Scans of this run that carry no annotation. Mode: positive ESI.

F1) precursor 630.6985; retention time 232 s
| m/z | rel. int. |
|---|---|
| 89.0587 | 72 |
| 124.0793 | 22 |
| 128.9759 | 17 |
| 133.0858 | 100 |
| 166.0892 | 28 |
| 175.0987 | 22 |
| 177.1112 | 81 |
| 188.1027 | 20 |
| 212.1404 | 25 |
| 219.1131 | 16 |
| 221.1343 | 31 |
| 243.1480 | 25 |
| 301.8435 | 20 |
| 383.3159 | 16 |

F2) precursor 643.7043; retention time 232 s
| m/z | rel. int. |
|---|---|
| 80.0523 | 16 |
| 89.0578 | 100 |
| 102.0675 | 25 |
| 133.0833 | 73 |
| 155.0985 | 40 |
| 166.0855 | 17 |
| 177.1147 | 54 |
| 188.1014 | 21 |
| 221.1379 | 32 |
| 232.1318 | 33 |
| 254.1460 | 15 |
| 265.1650 | 21 |
| 638.3620 | 22 |
| 643.7006 | 48 |

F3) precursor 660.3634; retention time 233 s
| m/z | rel. int. |
|---|---|
| 89.0602 | 31 |
| 102.0681 | 14 |
| 133.0823 | 46 |
| 146.0911 | 11 |
| 155.0992 | 10 |
| 166.0862 | 17 |
| 177.1102 | 43 |
| 188.1041 | 13 |
| 210.1159 | 9 |
| 221.1299 | 10 |
| 653.3665 | 10 |
| 658.3697 | 16 |
| 658.6932 | 29 |
| 660.3598 | 100 |

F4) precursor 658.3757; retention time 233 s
| m/z | rel. int. |
|---|---|
| 80.0537 | 32 |
| 89.0589 | 76 |
| 133.0842 | 100 |
| 177.1109 | 98 |
| 190.1179 | 17 |
| 210.1119 | 29 |
| 221.1380 | 30 |
| 243.1526 | 23 |
| 254.1389 | 32 |
| 265.1667 | 15 |
| 276.1494 | 17 |
| 358.8928 | 14 |
| 470.0694 | 15 |
| 652.7081 | 16 |

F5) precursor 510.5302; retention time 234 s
| m/z | rel. int. |
|---|---|
| 80.0541 | 37 |
| 89.0585 | 100 |
| 102.0673 | 30 |
| 133.0835 | 72 |
| 137.0634 | 22 |
| 144.0751 | 49 |
| 166.0846 | 42 |
| 177.1126 | 19 |
| 188.1006 | 27 |
| 196.0802 | 18 |
| 199.1200 | 17 |
| 221.1242 | 19 |
| 232.1280 | 59 |
| 510.5244 | 33 |

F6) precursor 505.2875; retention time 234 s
| m/z | rel. int. |
|---|---|
| 80.0557 | 13 |
| 89.0581 | 100 |
| 102.0646 | 24 |
| 117.0901 | 15 |
| 124.0782 | 23 |
| 133.0837 | 90 |
| 144.0789 | 14 |
| 146.0912 | 17 |
| 166.0879 | 26 |
| 177.1144 | 46 |
| 199.1174 | 12 |
| 210.1155 | 11 |
| 221.1366 | 16 |
| 265.1584 | 10 |

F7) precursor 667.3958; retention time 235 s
| m/z | rel. int. |
|---|---|
| 87.0449 | 21 |
| 89.0582 | 90 |
| 102.0679 | 20 |
| 117.0895 | 20 |
| 124.0797 | 31 |
| 133.0849 | 100 |
| 155.0974 | 19 |
| 168.1046 | 13 |
| 177.1103 | 76 |
| 178.1132 | 25 |
| 199.1248 | 45 |
| 221.1405 | 20 |
| 243.1538 | 21 |
| 265.1639 | 15 |

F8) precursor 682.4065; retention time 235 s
| m/z | rel. int. |
|---|---|
| 80.0530 | 23 |
| 87.0414 | 15 |
| 89.0582 | 100 |
| 102.0685 | 18 |
| 133.0844 | 100 |
| 146.0909 | 22 |
| 155.0965 | 29 |
| 168.1028 | 16 |
| 177.1134 | 76 |
| 199.1242 | 26 |
| 221.1368 | 58 |
| 232.1319 | 12 |
| 243.1491 | 13 |
| 434.1634 | 11 |

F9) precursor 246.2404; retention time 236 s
| m/z | rel. int. |
|---|---|
| 88.0716 | 2 |
| 106.0837 | 2 |
| 107.0876 | 2 |
| 131.0011 | 3 |
| 133.0975 | 3 |
| 161.0555 | 3 |
| 164.0753 | 4 |
| 172.9499 | 4 |
| 179.0616 | 3 |
| 207.0590 | 6 |
| 227.0939 | 4 |
| 228.2339 | 12 |
| 240.0174 | 3 |
| 246.2415 | 100 |

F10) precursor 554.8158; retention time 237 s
| m/z | rel. int. |
|---|---|
| 80.0555 | 34 |
| 89.0597 | 100 |
| 124.0805 | 23 |
| 131.0583 | 30 |
| 133.0865 | 38 |
| 144.0778 | 24 |
| 155.0980 | 22 |
| 166.0910 | 54 |
| 177.1128 | 70 |
| 188.1024 | 54 |
| 221.1140 | 22 |
| 232.1313 | 31 |
| 234.1234 | 22 |
| 243.1176 | 23 |

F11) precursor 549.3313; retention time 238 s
| m/z | rel. int. |
|---|---|
| 80.0538 | 20 |
| 89.0592 | 82 |
| 102.0689 | 35 |
| 124.0807 | 25 |
| 133.0856 | 100 |
| 144.0775 | 23 |
| 146.0942 | 18 |
| 155.0995 | 13 |
| 166.0897 | 24 |
| 177.1117 | 69 |
| 188.1027 | 19 |
| 210.1161 | 24 |
| 221.1384 | 17 |
| 254.1387 | 14 |

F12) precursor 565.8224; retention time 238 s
| m/z | rel. int. |
|---|---|
| 89.0606 | 100 |
| 133.0865 | 73 |
| 144.0763 | 24 |
| 146.0946 | 21 |
| 166.0923 | 59 |
| 177.1117 | 83 |
| 188.1028 | 39 |
| 210.1163 | 49 |
| 221.1354 | 38 |
| 232.1327 | 25 |
| 254.1407 | 33 |
| 265.1454 | 25 |
| 564.0654 | 23 |
| 565.8168 | 58 |

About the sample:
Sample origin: Homo sapiens
Acquired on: impact
Clinical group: healthy
Time: day 6
Material: feces
Extract: ethanol-water (9:1)
Method: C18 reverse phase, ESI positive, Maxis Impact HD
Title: Malawi Legume Study
